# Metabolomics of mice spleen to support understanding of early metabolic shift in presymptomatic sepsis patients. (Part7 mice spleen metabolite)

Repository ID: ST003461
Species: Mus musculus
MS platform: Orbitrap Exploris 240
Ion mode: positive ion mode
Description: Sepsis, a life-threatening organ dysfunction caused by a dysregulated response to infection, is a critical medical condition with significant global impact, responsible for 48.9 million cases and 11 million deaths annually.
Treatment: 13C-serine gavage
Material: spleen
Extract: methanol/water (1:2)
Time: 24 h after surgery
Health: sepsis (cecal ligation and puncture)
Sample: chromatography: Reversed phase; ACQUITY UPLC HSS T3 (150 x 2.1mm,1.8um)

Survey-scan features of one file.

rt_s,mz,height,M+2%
425,706.475,8.6e5,-
425,358.270,8.1e5,-
425,847.568,7.8e5,-
425,705.224,7.5e5,-
425,705.140,7.1e5,-
425,769.699,6.9e5,-
425,939.740,6.8e5,-
425,768.880,6.6e5,86
425,846.567,6.4e5,-
425,706.225,6.4e5,-
425,705.056,6.2e5,-
425,506.295,6.0e5,-
425,940.183,5.5e5,-
425,772.333,5.1e5,-
425,845.666,5.0e5,-
425,705.640,4.9e5,-
425,705.558,4.7e5,-
425,772.697,4.6e5,-
425,846.669,4.5e5,-
425,847.965,4.0e5,-
425,773.962,3.6e5,-
425,774.054,3.3e5,-
425,939.628,3.3e5,-
425,819.147,3.1e5,-
425,769.790,3.1e5,-
425,819.248,3.1e5,-
425,851.559,3.0e5,-
425,706.973,3.0e5,-
426,281.184,3.3e6,-
426,600.280,9.9e5,-
426,578.298,9.7e5,-
426,706.308,9.1e5,-
426,847.468,8.3e5,-
426,86.096,7.6e5,-
426,88.022,7.5e5,-
426,847.268,7.0e5,-
426,806.168,6.9e5,-
426,517.396,6.3e5,-
426,806.418,5.8e5,-
426,167.107,4.2e5,-
426,706.725,4.2e5,-
426,285.131,3.8e5,-
426,847.868,3.5e5,-
426,297.158,3.4e5,-
426,774.420,3.3e5,-
426,818.947,3.2e5,-
427,241.204,2.3e6,-
427,228.232,1.0e6,-
427,511.328,9.1e5,-
427,704.973,3.7e5,-
427,245.138,3.6e5,-
427,481.400,3.4e5,-
427,848.066,3.2e5,-
427,366.236,1.3e6,-
427,533.341,8.7e5,-
427,213.160,5.3e5,-
427,280.238,5.2e5,-
428,159.065,2.5e6,-
428,852.944,1.7e6,-
428,852.693,1.7e6,-
428,852.442,9.7e5,-
428,682.557,7.6e5,-
428,219.138,7.3e5,-
428,593.328,7.1e5,-
428,682.356,7.1e5,-
428,682.757,5.7e5,-
428,475.292,3.7e5,-
428,682.155,3.1e5,-
429,627.688,1.4e6,-
429,768.727,1.2e6,-
429,229.227,9.5e5,-
429,780.692,9.3e5,-
429,552.843,9.2e5,-
429,921.669,8.9e5,-
429,780.441,8.5e5,-
429,555.354,8.1e5,-
429,366.176,7.1e5,-
429,904.866,6.9e5,-
429,373.090,6.2e5,-
429,335.134,5.8e5,-
429,301.162,4.6e5,-
429,780.190,4.5e5,-
429,229.143,4.0e5,-
429,921.468,3.7e5,-
429,753.553,3.7e5,-
429,794.697,3.5e5,-
429,332.197,2.3e6,-
429,768.393,1.8e6,-
429,768.226,1.5e6,-
429,753.888,1.4e6,-
429,921.870,1.2e6,-
429,922.070,1.0e6,-
429,904.463,9.4e5,-
429,753.720,8.7e5,-
429,922.271,7.9e5,-
429,904.663,7.6e5,-
429,904.262,5.7e5,-
429,768.059,5.6e5,-
429,697.898,3.6e5,-
429,241.141,3.6e5,-
429,904.063,3.2e5,-
430,536.342,9.2e5,-
430,577.367,6.2e5,-
430,223.130,5.0e5,-
430,107.085,4.9e5,-
430,830.556,4.3e5,-
430,169.122,3.8e5,-
430,830.357,3.8e5,-
430,321.131,3.3e5,-
430,639.830,3.3e5,-
431,599.380,5.9e5,-
431,378.238,5.3e5,-
431,811.247,3.4e5,-
431,830.456,3.3e5,-
431,830.656,3.3e5,-
431,805.431,6.0e5,-
431,644.747,4.7e5,-
431,621.393,4.2e5,-
432,805.682,9.2e5,-
432,644.948,4.3e5,-
432,330.239,3.6e5,-
433,251.185,2.4e6,-
433,472.303,1.4e6,-
433,782.423,5.5e5,-
433,273.167,5.2e5,-
433,117.091,3.5e5,-
433,643.406,3.4e5,-
433,331.142,1.1e6,-
434,177.112,1.3e6,-
435,332.197,2.5e6,-
435,155.047,1.4e6,-
435,327.170,1.3e6,-
435,103.039,1.2e6,-
435,354.179,9.4e5,-
435,199.094,7.9e5,-
435,127.015,6.2e5,-
435,121.049,4.6e5,-
435,101.060,4.0e5,-
435,98.984,3.6e5,-
435,366.181,4.7e5,-
435,336.165,4.5e5,-
436,179.107,1.0e6,-
436,88.021,1.0e6,-
436,664.364,7.5e5,-
436,163.060,7.1e5,-
436,179.961,7.0e5,-
436,181.071,7.0e5,-
436,189.037,5.5e5,-
436,664.699,4.1e5,-
437,211.094,1.1e6,-
437,651.871,1.1e6,-
437,151.112,9.0e5,-
437,223.130,8.0e5,-
437,133.101,6.6e5,-
437,202.144,6.0e5,-
437,189.112,5.7e5,-
437,183.102,5.1e5,-
437,203.128,5.1e5,-
437,93.070,4.3e5,-
437,231.207,2.1e6,-
437,225.043,9.6e5,-
437,842.053,6.6e5,-
437,841.851,5.5e5,-
437,171.102,5.5e5,-
437,123.117,4.9e5,-
437,834.440,4.1e5,-
437,265.035,3.9e5,-
438,367.238,2.3e6,-
438,842.252,6.4e5,-
438,842.452,4.5e5,-
438,195.138,4.0e5,-
439,204.105,5.8e5,-
439,101.096,1.9e6,-
439,172.133,1.8e6,-
439,227.125,1.5e6,-
439,185.115,1.0e6,-
439,155.107,8.0e5,-
439,83.085,6.2e5,-
439,195.099,5.8e5,-
439,173.117,4.2e5,-
439,109.101,3.3e5,-
439,154.123,3.2e5,-
440,213.160,1.5e6,-
441,198.149,1.0e6,-
441,129.091,7.2e5,-
442,651.367,3.0e6,-
442,780.401,1.6e6,-
442,780.200,1.4e6,-
442,780.000,1.3e6,-
442,780.599,1.2e6,-
443,255.207,2.4e6,-
443,89.071,1.5e6,-
443,177.127,8.6e5,-
443,186.149,5.9e5,-
443,254.173,3.1e6,-
443,222.146,2.1e6,-
443,207.159,1.8e6,-
443,183.138,1.1e6,-
443,201.149,7.6e5,-
443,165.127,5.7e5,-
444,261.127,2.7e6,-
444,95.086,1.1e6,-
444,225.043,6.6e5,-
445,289.212,1.2e6,-
445,767.472,8.3e5,-
445,767.138,2.6e6,-
445,767.027,2.4e6,34
445,862.819,1.8e6,-
445,766.916,1.7e6,-
445,479.321,1.6e6,-
445,862.653,1.4e6,-
445,739.775,1.3e6,-
445,862.778,1.0e6,-
445,900.201,8.9e5,-
445,798.639,6.9e5,-
445,741.522,5.8e5,-
446,767.101,3.1e6,-
446,767.064,3.1e6,-
446,862.737,3.0e6,-
446,766.990,2.8e6,-
446,767.175,2.7e6,-
446,828.387,2.6e6,-
446,796.605,2.4e6,-
446,739.669,2.4e6,-
446,796.566,2.4e6,-
446,796.489,2.3e6,-
446,796.373,2.3e6,-
446,796.333,2.2e6,-
446,828.307,2.2e6,-
446,350.181,2.2e6,-
446,828.187,2.0e6,-
446,796.412,2.0e6,41
446,828.508,1.9e6,-
446,828.348,1.9e6,-
446,796.682,1.8e6,-
446,739.633,1.7e6,-
446,900.159,1.7e6,-
446,828.267,1.7e6,-
446,828.427,1.7e6,-
446,739.741,1.4e6,-
446,766.879,1.4e6,-
446,355.136,1.3e6,-
446,828.228,1.2e6,-
446,862.904,1.2e6,-
446,739.561,1.2e6,-
446,767.840,1.1e6,-
446,739.597,1.1e6,-
446,796.295,1.0e6,-
446,862.695,1.0e6,-
446,714.336,8.8e5,-
446,714.197,8.8e5,-
446,795.869,7.7e5,-
446,714.234,7.3e5,-
446,769.211,7.1e5,-
446,900.378,6.4e5,-
446,798.874,5.6e5,-
446,799.334,4.8e5,-
446,900.508,4.8e5,-
446,767.953,4.7e5,-
446,714.129,4.4e5,-
447,796.527,2.7e6,-
447,796.642,2.2e6,-
447,828.469,1.9e6,-
447,739.705,1.5e6,-
447,862.862,1.3e6,-
447,766.840,1.0e6,-
447,941.122,1.0e6,-
447,862.613,9.9e5,-
447,795.753,8.4e5,-
447,766.285,7.2e5,-
447,900.423,6.6e5,-
447,862.945,6.5e5,-
447,765.548,5.5e5,-
447,766.358,5.1e5,-
447,769.138,4.6e5,-
447,651.954,2.6e6,-
447,814.942,2.2e6,-
447,652.154,2.2e6,-
447,814.691,1.9e6,-
447,652.355,1.8e6,-
447,767.357,8.1e5,-
447,815.443,7.3e5,-
447,797.449,6.0e5,-
448,565.912,3.1e6,-
448,566.113,2.8e6,-
448,807.446,2.5e6,-
448,565.711,1.7e6,-
448,566.313,1.6e6,-
448,309.227,1.4e6,-
448,942.850,1.0e6,-
448,773.839,7.6e5,-
448,796.796,6.8e5,-
449,255.157,4.9e5,-
449,167.107,4.5e5,-
450,562.908,3.0e6,-
450,771.438,2.6e6,-
450,642.364,2.5e6,-
450,770.636,2.1e6,-
450,563.711,1.1e6,-
451,563.510,2.4e6,-
451,709.130,1.6e6,-
451,965.494,1.5e6,-
451,716.863,1.1e6,-
451,78.155,1.0e6,-
451,966.247,6.2e5,-
451,722.610,4.2e5,-
451,965.744,1.6e6,-
451,293.196,4.9e5,-
452,795.208,4.6e5,-
453,88.021,4.7e5,-
453,212.165,1.2e6,-
454,236.072,1.6e6,-
454,158.027,1.6e6,-
455,197.152,6.7e5,-
455,109.065,5.2e5,-
455,83.085,4.3e5,-
455,151.112,3.9e5,-
455,214.180,2.1e6,-
455,287.149,1.9e6,-
455,347.170,1.1e6,-
455,268.188,8.1e5,-
455,236.162,7.0e5,-
455,891.155,3.9e5,-
455,620.022,3.4e5,-
455,227.127,3.0e5,-
456,743.628,3.7e5,-
456,891.822,3.6e5,-
457,207.138,1.2e6,-
457,247.130,4.8e5,-
457,238.178,4.8e5,-
457,417.265,4.6e5,-
457,203.128,1.2e6,-
457,181.122,9.5e5,-
457,216.196,8.6e5,-
457,461.291,7.2e5,-
457,439.278,6.3e5,-
457,225.110,4.6e5,-
457,669.119,4.2e5,-
457,185.117,4.1e5,-
457,217.143,3.4e5,-
458,483.304,8.1e5,-
458,505.317,7.6e5,-
459,570.423,2.5e6,-
459,527.330,7.4e5,-
459,628.604,6.7e5,-
459,549.343,6.7e5,-
459,571.357,5.2e5,-
459,683.545,2.5e6,-
459,87.044,2.4e6,-
459,683.378,2.2e6,-
459,820.052,1.8e6,-
459,820.254,1.7e6,-
459,819.853,1.5e6,-
459,683.880,1.3e6,-
459,205.143,1.3e6,-
459,381.254,1.2e6,-
459,820.453,1.2e6,-
459,683.211,9.8e5,-
459,593.370,4.4e5,-
460,257.222,1.3e6,-
460,819.652,7.2e5,-
460,186.149,6.7e5,-
460,241.141,6.4e5,-
460,187.133,4.2e5,-
460,169.122,3.2e5,-
460,201.149,3.0e5,-
461,332.161,2.3e6,-
461,384.296,7.0e5,-
461,315.134,7.0e5,-
461,337.116,6.6e5,-
461,144.138,6.2e5,-
461,367.269,5.6e5,-
461,163.075,8.0e5,-
463,259.238,1.6e6,-
463,266.173,2.6e6,-
463,267.195,4.3e5,-
463,200.165,4.1e5,-
464,299.062,1.2e6,-
464,495.224,1.1e6,-
464,192.138,3.9e5,-
465,113.060,8.5e5,-
465,736.399,6.7e5,-
465,795.105,6.6e5,-
465,858.962,5.9e5,-
465,304.175,5.8e5,-
465,749.085,5.7e5,-
465,199.180,3.6e5,-
465,225.148,3.2e5,-
465,229.180,2.6e6,-
465,266.152,2.2e6,-
465,135.080,2.2e6,-
465,149.023,1.7e6,-
465,107.049,1.5e6,-
465,243.195,1.4e6,-
465,177.055,1.3e6,-
465,298.178,1.3e6,-
465,242.211,1.3e6,-
465,227.212,7.3e5,-
465,95.085,6.2e5,-
465,749.752,5.3e5,-
